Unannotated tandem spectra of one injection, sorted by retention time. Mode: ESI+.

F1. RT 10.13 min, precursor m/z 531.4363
- other peaks: 123.054, 137.029, 189.106, 283.249, 337.154, 389.290, 513.362, 528.415
- main peaks: 529.420, 531.436

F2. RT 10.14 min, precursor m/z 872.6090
- other peaks: 132.075, 207.980, 593.270, 686.617, 804.604, 869.564, 869.649, 870.553
- main peaks: 104.076, 872.607

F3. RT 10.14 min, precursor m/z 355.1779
- other peaks: 181.064, 287.347, 353.197
- main peaks: 353.159, 355.178

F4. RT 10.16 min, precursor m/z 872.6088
- other peaks: 132.075, 207.979, 593.277, 685.618, 804.604, 805.610, 869.577, 870.567
- main peaks: 104.076, 872.609

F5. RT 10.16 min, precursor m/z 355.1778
- other peaks: 93.037, 158.972, 184.874, 197.070, 219.080, 273.014, 297.123, 353.169
- main peaks: 355.179

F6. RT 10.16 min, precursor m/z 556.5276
- main peaks: 252.215, 266.269, 282.264, 284.282, 300.277, 518.492, 519.493, 536.500, 537.505, 538.517

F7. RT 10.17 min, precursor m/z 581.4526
- other peaks: 327.180, 328.219, 579.513
- main peaks: 323.186, 325.203, 326.206, 327.217, 578.507, 579.434, 581.453

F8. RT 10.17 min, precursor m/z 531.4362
- other peaks: 191.045, 262.238, 274.196, 277.161, 407.307, 528.414
- main peaks: 529.422, 531.435

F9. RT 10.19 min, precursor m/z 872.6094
- other peaks: 132.075, 207.979, 544.360, 593.273, 685.614, 869.570, 869.711, 870.569
- main peaks: 104.077, 872.609

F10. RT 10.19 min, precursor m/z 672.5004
- other peaks: 353.255, 418.252
- main peaks: 352.251, 416.253, 417.257

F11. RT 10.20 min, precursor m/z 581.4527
- other peaks: 307.188, 323.186, 578.428, 578.502
- main peaks: 325.203, 326.206, 327.216, 579.438, 581.453

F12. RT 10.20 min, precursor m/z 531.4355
- other peaks: 94.033, 105.040, 256.250, 274.200, 280.250, 283.248, 528.414
- main peaks: 262.237, 529.420, 531.435

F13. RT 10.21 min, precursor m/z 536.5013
- other peaks: 250.237, 256.248, 281.253
- main peaks: 262.238, 263.241, 280.249

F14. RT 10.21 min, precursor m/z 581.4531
- other peaks: 262.238, 324.193, 328.222, 578.424
- main peaks: 323.189, 325.203, 326.206, 327.217, 579.436, 581.451

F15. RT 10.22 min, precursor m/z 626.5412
- other peaks: 84.995, 323.188, 341.200
- main peaks: 558.485, 559.488, 623.031, 623.466, 624.033, 624.521, 626.542

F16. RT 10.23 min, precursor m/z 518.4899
- other peaks: 94.033, 250.238
- main peaks: 262.238, 263.241, 280.248

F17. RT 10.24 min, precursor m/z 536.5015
- other peaks: 250.237
- main peaks: 262.238, 263.242, 280.250

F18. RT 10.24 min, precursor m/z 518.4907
- other peaks: 250.238, 256.248, 281.252
- main peaks: 262.238, 263.242, 280.249

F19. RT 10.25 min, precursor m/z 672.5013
- other peaks: 353.256, 418.254
- main peaks: 352.252, 416.252, 417.256, 672.500

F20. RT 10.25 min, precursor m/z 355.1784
- other peaks: 123.053, 124.059, 299.153, 322.158
- main peaks: 353.162, 355.178

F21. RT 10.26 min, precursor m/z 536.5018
- other peaks: 250.236, 256.247
- main peaks: 262.238, 263.242, 280.250

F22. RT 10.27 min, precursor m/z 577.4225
- other peaks: 322.177, 323.186, 325.204, 339.186, 340.185, 574.453, 575.378, 575.459
- main peaks: 321.171, 577.422

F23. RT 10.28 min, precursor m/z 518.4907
- other peaks: 219.194
- main peaks: 261.169, 262.238, 263.240, 280.253, 500.474, 515.360, 515.404, 516.358, 516.435

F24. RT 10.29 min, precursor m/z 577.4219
- other peaks: 196.074, 322.174, 323.185, 325.203, 339.181, 574.453, 575.417, 575.459
- main peaks: 321.171, 577.421

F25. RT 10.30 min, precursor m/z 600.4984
- main peaks: 147.092, 177.068, 253.145, 253.178, 281.178, 299.188, 341.200, 343.213, 597.452, 598.465

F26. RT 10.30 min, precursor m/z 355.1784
- other peaks: 123.052, 230.122, 295.138, 339.189, 353.149
- main peaks: 355.181

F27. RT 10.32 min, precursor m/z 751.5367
- other peaks: 184.052, 313.263, 361.264, 495.287, 496.292, 498.307, 748.555, 749.558
- main peaks: 497.304, 751.537

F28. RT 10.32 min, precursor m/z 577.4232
- other peaks: 197.076, 321.173, 323.188, 325.201, 339.187, 574.449, 575.419, 575.461
- main peaks: 196.075, 577.422

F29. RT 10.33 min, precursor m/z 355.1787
- other peaks: 107.055, 129.033, 177.069, 223.078, 295.162, 353.179
- main peaks: 355.178

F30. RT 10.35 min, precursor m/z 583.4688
- other peaks: 326.205, 328.223, 329.228, 580.451, 580.641, 581.281
- main peaks: 325.202, 327.219, 581.453, 583.467

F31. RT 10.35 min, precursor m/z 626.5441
- other peaks: 84.995, 99.012, 341.199, 343.219, 623.466
- main peaks: 323.187, 623.032, 624.032, 624.520, 626.545

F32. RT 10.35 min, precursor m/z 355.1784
- other peaks: 81.037, 123.013, 124.991, 135.053, 311.342, 353.165
- main peaks: 355.178

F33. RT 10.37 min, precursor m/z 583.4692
- other peaks: 295.188, 299.186, 326.202, 328.223, 329.236, 580.443
- main peaks: 325.202, 327.218, 581.454, 583.468

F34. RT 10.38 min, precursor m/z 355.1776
- other peaks: 109.068, 125.032, 129.034, 179.082, 187.012, 223.136, 237.089, 300.001
- main peaks: 353.176, 355.178

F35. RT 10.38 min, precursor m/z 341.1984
- other peaks: 93.037, 181.059, 182.037
- main peaks: 339.177, 341.198

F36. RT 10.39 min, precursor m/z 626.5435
- other peaks: 84.994, 99.012, 311.207, 323.186, 367.214, 623.469, 624.038, 624.517
- main peaks: 623.032, 626.547

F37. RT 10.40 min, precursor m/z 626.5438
- other peaks: 84.996, 311.191, 341.196, 623.466, 624.035, 624.519
- main peaks: 99.013, 323.186, 623.033, 626.547

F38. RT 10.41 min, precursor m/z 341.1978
- other peaks: 147.089, 173.086, 281.123, 300.208
- main peaks: 339.179, 341.197

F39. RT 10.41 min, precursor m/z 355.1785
- other peaks: 83.052, 123.013, 223.075, 337.167, 339.183
- main peaks: 353.171, 355.179

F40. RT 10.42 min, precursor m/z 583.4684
- other peaks: 147.091, 328.223
- main peaks: 325.202, 327.218, 329.235, 580.442, 580.640, 581.451, 581.646, 583.469

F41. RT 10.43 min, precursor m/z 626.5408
- other peaks: 84.996, 324.188, 341.201, 369.228, 624.036
- main peaks: 99.013, 323.187, 623.032, 624.518, 626.544

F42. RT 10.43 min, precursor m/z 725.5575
- other peaks: 104.076, 132.075, 337.265, 470.313, 593.510, 685.429
- main peaks: 469.310, 722.558, 723.562, 725.556

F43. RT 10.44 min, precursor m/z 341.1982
- other peaks: 129.044, 135.089, 159.093, 185.112, 253.171
- main peaks: 339.185, 341.198

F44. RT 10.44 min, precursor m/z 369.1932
- other peaks: 125.069, 163.050, 181.058, 183.092, 284.995
- main peaks: 109.070, 124.996, 179.085, 367.162, 369.195

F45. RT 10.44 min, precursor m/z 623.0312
- main peaks: 323.188, 339.184, 393.962, 413.971, 455.985, 475.989, 477.986, 540.004, 558.016, 623.032

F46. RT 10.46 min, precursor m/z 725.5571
- other peaks: 132.075, 337.262, 471.315, 593.506
- main peaks: 104.077, 469.310, 470.313, 722.558, 723.562, 725.556

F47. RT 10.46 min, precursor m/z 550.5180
- other peaks: 95.055, 119.055, 121.072, 259.227, 264.256, 532.515
- main peaks: 256.249, 276.253, 277.256, 294.267

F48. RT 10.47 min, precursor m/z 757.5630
- other peaks: 161.110, 255.197, 381.345
- main peaks: 184.051, 349.261, 383.356, 471.326, 472.332, 755.587, 757.563

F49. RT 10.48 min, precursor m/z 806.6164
- other peaks: 184.055, 376.307, 496.323, 803.620, 804.622
- main peaks: 806.616

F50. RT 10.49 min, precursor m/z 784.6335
- main peaks: 259.227, 276.254, 277.258, 294.265, 328.310, 424.372, 586.555, 587.557, 604.565, 766.623

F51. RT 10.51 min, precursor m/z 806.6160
- other peaks: 496.318, 803.623, 804.623
- main peaks: 806.616

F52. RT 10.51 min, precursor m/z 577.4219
- other peaks: 95.053, 137.107, 163.052, 321.172, 322.174, 323.186, 325.201, 339.182, 340.184
- main peaks: 577.422

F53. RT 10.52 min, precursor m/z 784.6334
- other peaks: 294.267
- main peaks: 259.227, 276.254, 277.257, 328.310, 424.373, 586.555, 587.559, 604.564, 766.621

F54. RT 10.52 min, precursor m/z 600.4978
- main peaks: 121.073, 163.052, 313.202, 317.196, 341.196, 343.216, 344.219, 539.445, 597.456, 598.475

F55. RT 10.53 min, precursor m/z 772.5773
- other peaks: 633.519, 770.544
- main peaks: 104.076, 163.985, 184.051, 205.063, 731.504, 769.633, 770.635, 772.578

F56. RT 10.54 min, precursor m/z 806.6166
- other peaks: 104.076, 165.068, 184.050, 447.388, 496.325, 741.586, 802.637, 803.613, 804.615
- main peaks: 806.616

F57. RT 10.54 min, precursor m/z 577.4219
- other peaks: 182.057, 321.174, 324.209, 339.182, 574.450, 575.398
- main peaks: 323.188, 325.202, 575.460, 577.421

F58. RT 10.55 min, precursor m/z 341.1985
- other peaks: 179.045, 183.039, 281.102
- main peaks: 339.184, 341.198

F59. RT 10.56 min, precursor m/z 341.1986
- other peaks: 125.067, 145.075, 339.152
- main peaks: 209.061, 339.184, 341.198

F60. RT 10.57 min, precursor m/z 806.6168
- other peaks: 104.077, 123.088, 195.046, 383.361, 393.221, 802.634, 804.615, 804.687
- main peaks: 803.622, 806.618

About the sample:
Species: Sarcophyton trocheliophorum
Acquired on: maXis
Method: C18 reverse phase, ESI positive, maXis
Material: soft coral crude extract
Latitude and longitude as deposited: 7.54 N, 134.47 E
Extract: dichloromethane-methanol (1:1)
Setting: West Channel
Study: Sarcophyton coral samples from Palau
Repository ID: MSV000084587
